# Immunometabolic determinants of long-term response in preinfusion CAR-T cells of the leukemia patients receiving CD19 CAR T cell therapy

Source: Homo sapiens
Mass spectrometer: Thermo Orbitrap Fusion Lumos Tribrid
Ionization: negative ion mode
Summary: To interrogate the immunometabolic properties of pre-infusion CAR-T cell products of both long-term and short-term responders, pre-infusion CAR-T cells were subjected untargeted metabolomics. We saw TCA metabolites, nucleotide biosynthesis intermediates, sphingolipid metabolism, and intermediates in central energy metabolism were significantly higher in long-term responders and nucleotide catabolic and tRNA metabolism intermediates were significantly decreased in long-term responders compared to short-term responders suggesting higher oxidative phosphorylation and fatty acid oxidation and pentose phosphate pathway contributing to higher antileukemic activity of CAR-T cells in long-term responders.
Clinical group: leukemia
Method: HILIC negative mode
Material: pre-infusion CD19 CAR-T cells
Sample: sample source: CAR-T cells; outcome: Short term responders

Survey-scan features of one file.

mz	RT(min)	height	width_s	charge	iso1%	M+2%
199.023	7.52	1.1e5	14	-	-	-
117.023	7.52	4.7e4	7	-	-	-
132.030	7.52	4.5e4	10	-	-	-
117.022	7.52	3.4e4	4	-	-	-
189.040	7.52	3.2e4	5	-	-	-
178.292	7.52	3.2e4	2	-	-	-
98.025	7.53	1.5e5	28	-	-	-
128.035	7.54	1.7e5	3	-	-	-
91.030	7.54	1.3e5	3	-	-	-
202.061	7.54	1.1e5	5	-	-	-
109.041	7.56	7.1e4	95	-	-	-
106.041	7.56	4.9e4	3	-	-	-
115.040	7.57	2.1e5	3	-	-	-
212.054	7.59	3.6e4	8	-	-	-
88.040	7.60	6.6e4	10	-	-	-
130.051	7.62	1.2e5	10	-	-	-
106.041	7.63	1.0e5	2	-	-	-
100.004	7.64	1.4e5	39	-	-	-
202.090	7.68	2.7e5	6	-	-	-
91.030	7.69	1.6e5	8	-	-	-
202.061	7.71	1.8e5	3	-	-	-
114.020	7.71	1.2e5	44	-	-	-
115.040	7.72	2.1e5	6	-	-	-
268.942	7.72	2.0e5	31	-	-	-
96.970	7.72	1.5e5	16	-	-	-
286.898	7.72	7.3e4	30	-	-	-
91.030	7.73	1.5e5	3	-	-	-
202.091	7.75	2.5e5	14	-	-	-
141.023	7.75	4.8e4	7	-	-	-
124.004	7.75	3.1e4	9	-	-	-
193.065	7.79	2.0e5	4	1	9	-
121.030	7.79	1.8e5	3	-	-	-
114.020	7.79	1.1e5	5	-	-	-
118.051	7.83	2.2e5	4	-	-	-
201.685	7.83	5.3e4	6	-	-	-
202.109	7.83	3.8e4	5	-	-	-
200.055	7.84	6.2e4	9	-	-	-
141.024	7.84	3.7e4	5	-	-	-
112.999	7.86	3.0e5	23	-	-	-
118.051	7.86	2.5e5	5	-	-	-
91.030	7.87	1.3e5	4	-	-	-
178.293	7.89	3.5e4	6	-	-	-
111.020	7.90	3.0e5	23	-	-	-
124.040	7.91	1.1e5	111	-	-	-
455.050	7.91	3.2e4	3	-	-	-
89.814	7.91	3.2e4	7	-	-	-
459.135	7.91	2.8e4	7	-	-	-
417.125	7.92	4.7e4	8	-	-	-
174.947	7.92	2.8e4	24	-	-	-
72.993	7.92	2.1e5	5	-	-	-
201.352	7.92	7.3e4	5	-	-	-
202.115	7.92	4.4e4	9	-	-	-
246.046	7.92	3.4e4	4	-	-	-
405.108	7.93	2.6e5	6	1	23	-
460.167	7.93	1.6e5	6	1	17	-
461.042	7.93	1.5e5	6	-	-	-
505.115	7.93	1.3e5	6	1	20	-
415.109	7.93	1.1e5	7	1	17	-
201.681	7.93	7.6e4	3	-	-	-
439.086	7.93	7.5e4	8	-	-	-
292.016	7.93	5.4e4	12	-	-	-
684.229	7.93	5.2e4	5	-	-	-
383.065	7.93	4.3e4	5	-	-	-
363.091	7.93	4.1e4	7	-	-	-
381.087	7.93	3.7e4	7	-	-	-
561.001	7.93	3.2e4	3	-	-	-
202.058	7.94	3.0e5	11	-	-	-
401.076	7.94	1.5e5	6	1	16	-
202.051	7.94	1.1e5	12	-	-	-
202.109	7.94	6.6e4	6	-	-	-
483.078	7.94	6.3e4	6	1	33	-
465.068	7.94	4.9e4	5	-	-	-
479.053	7.94	4.0e4	5	-	-	-
221.155	7.94	3.5e4	52	-	-	-
91.030	7.95	1.5e5	4	-	-	-
521.088	7.95	2.8e4	7	-	-	-
202.055	7.96	1.7e5	8	-	-	-
202.472	7.96	1.3e5	7	-	-	-
201.682	7.96	1.1e5	2	-	-	-
539.020	7.96	3.9e4	6	-	-	-
705.207	7.96	3.7e4	4	-	-	-
124.122	7.97	3.1e5	8	-	-	-
202.096	7.97	2.1e5	13	-	-	-
683.226	7.97	1.8e5	5	-	-	-
380.086	7.97	1.3e5	6	-	-	-
424.115	7.97	1.1e5	7	-	-	-
484.136	7.97	7.8e4	8	1	23	-
178.292	7.97	7.2e4	3	-	-	-
765.229	7.97	5.4e4	5	1	26	-
455.102	7.97	5.1e4	7	-	-	-
387.115	7.97	3.9e4	8	-	-	-
587.119	7.97	3.8e4	5	-	-	-
462.045	7.97	3.3e4	5	-	-	-
126.031	7.97	2.8e4	57	-	-	-
94.981	7.98	2.8e5	4	-	-	-
129.056	7.98	1.8e5	46	-	-	-
202.038	7.98	8.8e4	9	-	-	-
565.136	7.98	5.4e4	8	-	-	-
89.814	7.98	4.3e4	6	-	-	-
543.046	7.98	4.3e4	6	-	-	-
205.206	7.98	3.6e4	4	-	-	-
579.012	7.98	3.0e4	6	-	-	-
201.685	7.99	1.3e5	21	-	-	-
158.939	7.99	5.7e4	40	-	-	-
145.014	7.99	4.9e4	4	-	-	-
227.165	7.99	2.8e4	47	-	-	-
374.094	8.00	1.9e5	22	1	17	-
202.099	8.00	1.5e5	8	-	-	-
74.025	8.00	1.0e5	16	-	-	-
201.352	8.00	5.8e4	9	-	-	-
360.946	8.00	3.9e4	35	-	-	-
172.036	8.01	1.6e5	4	2	15	-
202.112	8.01	6.1e4	7	-	-	-
272.883	8.01	3.4e4	35	-	-	-
146.966	8.02	2.1e5	4	-	-	-
278.998	8.02	6.8e4	34	-	-	-
286.951	8.02	6.1e4	26	-	-	-
236.953	8.02	5.8e4	39	-	-	-
496.836	8.02	3.0e4	17	-	-	-
314.873	8.03	1.2e5	36	-	-	-
194.906	8.03	1.1e5	48	-	-	-
76.970	8.03	8.6e4	78	-	-	-
172.966	8.03	3.2e4	4	-	-	-
494.828	8.05	5.0e4	32	-	-	-
113.989	8.05	4.8e4	58	-	-	-
312.823	8.05	3.1e4	5	-	-	-
113.024	8.06	1.6e5	34	-	-	-
336.910	8.06	1.4e5	36	-	-	-
316.926	8.06	1.1e5	38	-	-	-
398.931	8.06	8.4e4	34	-	-	-
375.894	8.06	7.5e4	34	-	-	-
474.853	8.06	7.4e4	30	1	28	-
376.892	8.06	5.2e4	30	-	-	-
418.913	8.06	5.2e4	12	-	-	-
454.872	8.06	4.7e4	18	-	-	-
453.123	8.06	4.5e4	19	-	-	-
371.119	8.07	2.3e5	26	1	16	-
349.072	8.07	2.1e5	20	1	17	-
316.982	8.07	1.3e5	47	-	-	-
396.931	8.07	9.3e4	36	-	-	-
396.876	8.07	7.3e4	34	1	27	-
257.015	8.07	4.7e4	47	-	-	-
358.975	8.07	4.4e4	26	-	-	-
161.009	8.07	3.3e4	10	-	-	-
202.058	8.08	2.0e5	11	-	-	-
129.019	8.08	1.5e5	52	-	-	-
321.050	8.08	3.0e4	5	-	-	-
146.966	8.08	2.5e5	16	-	-	-
338.964	8.08	1.5e5	33	1	19	-
435.861	8.08	6.8e4	33	-	-	-
202.045	8.08	6.4e4	5	-	-	-
516.810	8.08	5.2e4	31	-	-	-
330.956	8.08	4.1e4	21	-	-	-
508.813	8.08	2.8e4	33	-	-	-
91.030	8.09	1.5e5	8	-	-	-
280.997	8.09	1.2e5	39	-	-	-
414.887	8.09	9.8e4	34	-	-	-
392.851	8.09	7.4e4	32	-	-	-
366.886	8.09	5.0e4	23	-	-	-
356.920	8.09	4.2e4	22	-	-	-
438.923	8.09	4.1e4	31	-	-	-
129.056	8.10	1.8e5	11	-	-	-
136.936	8.10	3.0e4	48	-	-	-
253.086	8.10	2.9e4	7	-	-	-
121.030	8.11	2.1e5	24	-	-	-
332.884	8.11	8.5e4	36	-	-	-
195.051	8.11	6.9e4	10	-	-	-
434.861	8.12	2.4e5	33	-	-	-
257.961	8.12	2.0e5	47	-	-	-
254.906	8.12	1.3e5	36	-	-	-
394.905	8.12	1.0e5	23	1	30	22
255.075	8.12	9.3e4	9	-	-	-
154.966	8.12	7.3e4	4	-	-	-
412.825	8.12	4.7e4	31	-	-	-
236.105	8.12	4.0e4	49	-	-	-
295.920	8.12	3.5e4	25	-	-	-
96.960	8.12	3.3e4	4	-	-	-
416.887	8.12	2.9e4	26	-	-	-
512.838	8.12	2.8e4	23	-	-	-
313.931	8.13	3.0e5	35	-	-	-
258.958	8.13	1.6e5	47	-	-	-
371.868	8.13	1.1e5	36	-	-	-
202.102	8.13	8.5e4	20	-	-	-
293.945	8.13	7.2e4	47	-	-	-
286.000	8.13	4.8e4	27	-	-	-
289.908	8.13	4.4e4	24	-	-	-
458.898	8.13	3.9e4	21	-	-	-
214.913	8.13	3.8e4	45	-	-	-
286.060	8.13	3.7e4	6	-	-	-
337.910	8.13	3.4e4	11	-	-	-
352.858	8.13	3.4e4	35	-	-	-
392.906	8.13	3.2e4	25	-	-	-
172.966	8.13	2.9e4	7	-	-	-
91.030	8.14	1.4e5	3	-	-	-
198.991	8.14	6.1e4	48	-	-	-
294.942	8.14	5.6e4	44	-	-	-
235.921	8.14	5.3e4	39	-	-	-
141.023	8.14	5.0e4	16	-	-	-
202.115	8.14	3.9e4	4	-	-	-
476.908	8.14	3.5e4	31	-	-	-
